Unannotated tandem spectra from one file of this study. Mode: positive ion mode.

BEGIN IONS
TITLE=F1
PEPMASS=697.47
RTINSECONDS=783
679.42 433
678.91 404
678.12 801
650.95 513
649.92 531
628.94 652
627.95 999
612.04 302
560.77 404
559.84 400
END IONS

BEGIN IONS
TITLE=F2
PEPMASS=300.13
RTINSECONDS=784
283.01 362
282.09 835
281.06 443
271.02 827
244.93 591
232.89 430
231.96 999
230.95 547
210.97 740
164.02 289
END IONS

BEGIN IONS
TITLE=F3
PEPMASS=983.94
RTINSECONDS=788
966.89 639
965.78 850
964.72 860
960.85 680
959.95 869
950.13 762
947.80 617
937.73 754
936.75 999
914.93 460
END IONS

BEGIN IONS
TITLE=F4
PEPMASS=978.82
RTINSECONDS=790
960.94 347
959.74 999
954.98 849
944.04 358
943.35 352
932.34 444
931.00 719
911.06 572
909.98 439
909.08 551
END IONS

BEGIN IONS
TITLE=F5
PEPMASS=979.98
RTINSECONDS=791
962.71 416
961.75 848
960.72 999
959.83 694
956.45 650
955.70 460
946.71 417
944.95 466
912.78 417
911.00 480
END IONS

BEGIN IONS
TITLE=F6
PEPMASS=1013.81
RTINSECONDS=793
999.21 422
996.85 396
995.00 999
994.32 443
990.39 565
989.62 472
988.99 541
980.46 661
979.62 619
971.89 458
END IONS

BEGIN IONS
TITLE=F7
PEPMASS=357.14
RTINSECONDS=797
352.36 216
339.07 999
338.01 792
312.02 235
289.97 457
288.88 318
287.96 295
241.15 195
220.13 165
164.80 984
END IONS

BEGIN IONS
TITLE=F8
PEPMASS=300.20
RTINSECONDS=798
283.09 417
281.99 731
280.97 413
271.02 755
255.01 260
244.97 479
232.92 455
231.91 999
230.94 709
210.93 400
END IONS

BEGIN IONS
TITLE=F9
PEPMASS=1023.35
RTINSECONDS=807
1005.74 584
1004.58 999
1003.79 618
1000.94 540
1000.36 653
999.71 474
990.43 601
979.93 544
976.76 639
955.60 628
END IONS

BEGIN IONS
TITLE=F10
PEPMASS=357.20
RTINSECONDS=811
340.06 115
339.09 405
338.05 486
327.00 176
311.11 150
289.99 338
288.82 421
288.09 306
220.11 149
164.79 999
END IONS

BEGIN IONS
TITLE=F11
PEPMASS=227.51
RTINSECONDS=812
211.06 88
210.08 122
209.04 160
193.03 64
185.88 26
175.05 36
159.84 25
158.88 999
151.92 27
90.83 59
END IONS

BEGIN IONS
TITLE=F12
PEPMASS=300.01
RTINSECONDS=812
283.10 400
282.10 786
281.06 439
271.03 842
232.94 459
231.92 999
230.94 862
225.07 231
210.97 589
163.94 215
END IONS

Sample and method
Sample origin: Streptomyces coelicolor
Acquired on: LTQ FT
Preparation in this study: nanoDESI-MS directly from colonies on agar; polar and non-polar extraction solvents; LTQ FT instrument.
Method: nanoDESI-MS polar
Material: colony on agar
Time: day 4
Treatment: HYM signaling metabolite
Data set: Streptomyces coelicolor vs. bacterial signaling molecules
Repository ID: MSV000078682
